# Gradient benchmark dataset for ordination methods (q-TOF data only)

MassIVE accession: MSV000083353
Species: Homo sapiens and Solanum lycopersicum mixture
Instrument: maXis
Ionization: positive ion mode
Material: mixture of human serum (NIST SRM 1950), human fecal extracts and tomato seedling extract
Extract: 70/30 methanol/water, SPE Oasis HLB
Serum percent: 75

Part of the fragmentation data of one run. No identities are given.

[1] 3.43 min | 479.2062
'109.071': 5 / '142.026': 4 / '152.072': 12 / '162.075': 5 / '174.073': 5 / '184.042': 5 / '188.075': 5 / '188.109': 4 / '189.081': 26 / '190.089': 6 / '201.081': 8 / '217.101': 11 / '230.109': 4 / '242.114': 4 / '243.018': 6 / '244.042': 5 / '244.117': 7 / '246.148': 8 / '250.173': 5 / '256.118': 8 / '257.132': 5 / '258.140': 100 / '259.150': 5 / '270.140': 36 / '271.148': 8 / '272.111': 5 / '272.157': 35 / '282.144': 12 / '300.151': 44 / '314.172': 4 / '344.177': 5 / '376.148': 8 / '378.132': 9 / '402.181': 5 / '404.204': 20 / '422.144': 13

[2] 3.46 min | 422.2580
'109.100': 6 / '119.049': 8 / '126.099': 5 / '130.063': 64 / '131.065': 19 / '166.086': 22 / '185.108': 11 / '222.117': 8 / '227.151': 5 / '235.127': 7 / '255.150': 14 / '295.142': 100 / '296.146': 30 / '297.153': 11 / '309.150': 7 / '331.214': 13 / '394.128': 6

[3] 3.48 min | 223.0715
'151.024': 8 / '153.001': 9 / '169.035': 16 / '170.034': 9 / '171.019': 17 / '176.983': 8 / '178.963': 8 / '180.979': 8 / '191.001': 95 / '192.004': 18 / '192.998': 8 / '194.994': 5 / '196.972': 19 / '198.987': 11 / '207.032': 100 / '208.033': 21 / '209.014': 96 / '210.014': 12 / '211.011': 8 / '213.006': 10 / '214.985': 16 / '216.995': 6 / '219.092': 7

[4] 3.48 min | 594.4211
'84.079': 8 / '91.051': 3 / '97.102': 3 / '107.084': 11 / '108.089': 6 / '119.086': 5 / '121.100': 7 / '123.106': 4 / '135.115': 11 / '136.123': 4 / '144.100': 24 / '145.104': 5 / '147.117': 8 / '160.081': 4 / '161.130': 11 / '163.146': 6 / '168.017': 3 / '175.149': 6 / '180.100': 4 / '217.091': 3 / '273.127': 4 / '288.134': 5 / '299.197': 3 / '304.138': 35 / '305.148': 7 / '306.153': 100 / '307.160': 8 / '313.003': 4 / '472.283': 4 / '521.306': 3 / '526.332': 3 / '581.281': 3

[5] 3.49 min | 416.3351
'91.055': 5 / '93.071': 7 / '105.067': 5 / '107.085': 5 / '109.102': 4 / '114.090': 9 / '119.048': 9 / '124.112': 8 / '126.126': 13 / '133.099': 12 / '135.117': 8 / '145.100': 6 / '147.114': 21 / '151.107': 4 / '159.118': 14 / '160.118': 6 / '161.131': 96 / '162.136': 14 / '173.128': 5 / '175.150': 4 / '185.129': 8 / '187.148': 4 / '189.170': 5 / '199.150': 9 / '201.171': 4 / '213.160': 4 / '215.181': 7 / '255.210': 66 / '256.218': 20 / '273.169': 4 / '273.221': 100 / '274.226': 29 / '323.277': 4 / '398.342': 87 / '399.347': 24 / '400.340': 5

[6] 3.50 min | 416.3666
'95.084': 8 / '107.086': 7 / '114.088': 7 / '119.045': 3 / '119.087': 5 / '121.103': 4 / '124.110': 7 / '126.126': 10 / '133.102': 4 / '145.100': 4 / '147.116': 8 / '149.135': 4 / '157.100': 4 / '159.118': 6 / '161.133': 100 / '162.132': 10 / '163.108': 5 / '164.142': 4 / '173.129': 6 / '185.134': 3 / '187.150': 6 / '199.148': 3 / '201.161': 3 / '213.163': 6 / '215.178': 4 / '227.181': 3 / '255.211': 72 / '256.215': 15 / '273.222': 85 / '274.226': 18 / '289.218': 5 / '294.138': 4 / '331.216': 3 / '398.343': 71 / '399.345': 15 / '400.354': 4

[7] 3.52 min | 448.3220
'93.069': 7 / '105.067': 10 / '107.082': 7 / '119.083': 8 / '133.063': 23 / '133.103': 9 / '145.099': 43 / '147.115': 22 / '149.096': 7 / '149.132': 18 / '150.135': 7 / '159.114': 8 / '163.145': 16 / '175.109': 8 / '175.151': 8 / '185.130': 12 / '189.168': 9 / '199.141': 17 / '201.167': 15 / '203.181': 6 / '213.163': 15 / '215.179': 17 / '227.180': 19 / '241.193': 6 / '250.169': 8 / '253.194': 8 / '297.223': 7 / '309.259': 100 / '310.259': 24 / '319.244': 14 / '322.203': 8 / '327.271': 7 / '337.029': 9 / '337.252': 34 / '338.252': 7 / '355.269': 15

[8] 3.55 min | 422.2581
'108.080': 3 / '130.064': 100 / '131.067': 10 / '150.089': 3 / '168.101': 31 / '169.106': 3 / '180.101': 27 / '181.101': 3 / '213.165': 3 / '286.022': 2 / '293.184': 4 / '295.140': 3

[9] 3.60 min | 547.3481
'255.150': 42 / '256.152': 10 / '271.141': 2 / '362.219': 3 / '422.244': 100 / '423.248': 25 / '424.251': 6

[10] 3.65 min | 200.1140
'96.935': 7 / '106.066': 19 / '107.069': 10 / '108.045': 16 / '109.051': 100 / '132.958': 5 / '153.964': 6 / '154.072': 6 / '167.077': 6 / '181.066': 5 / '185.083': 12

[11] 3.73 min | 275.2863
'88.073': 15 / '102.090': 8 / '106.085': 21 / '108.084': 4 / '133.086': 3 / '201.922': 5 / '210.220': 4 / '212.235': 7 / '230.247': 18 / '256.218': 3 / '256.263': 100 / '257.266': 11

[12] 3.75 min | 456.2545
'97.093': 6 / '107.078': 5 / '119.083': 6 / '121.064': 5 / '121.103': 6 / '135.082': 11 / '147.081': 22 / '147.115': 6 / '149.096': 29 / '159.081': 9 / '161.096': 26 / '163.111': 7 / '165.090': 19 / '173.096': 5 / '175.113': 23 / '184.118': 7 / '187.109': 46 / '189.131': 5 / '201.134': 5 / '205.121': 6 / '221.097': 5 / '231.182': 5 / '257.194': 8 / '267.176': 11 / '285.186': 19 / '299.191': 5 / '303.196': 100 / '304.202': 23 / '453.279': 6
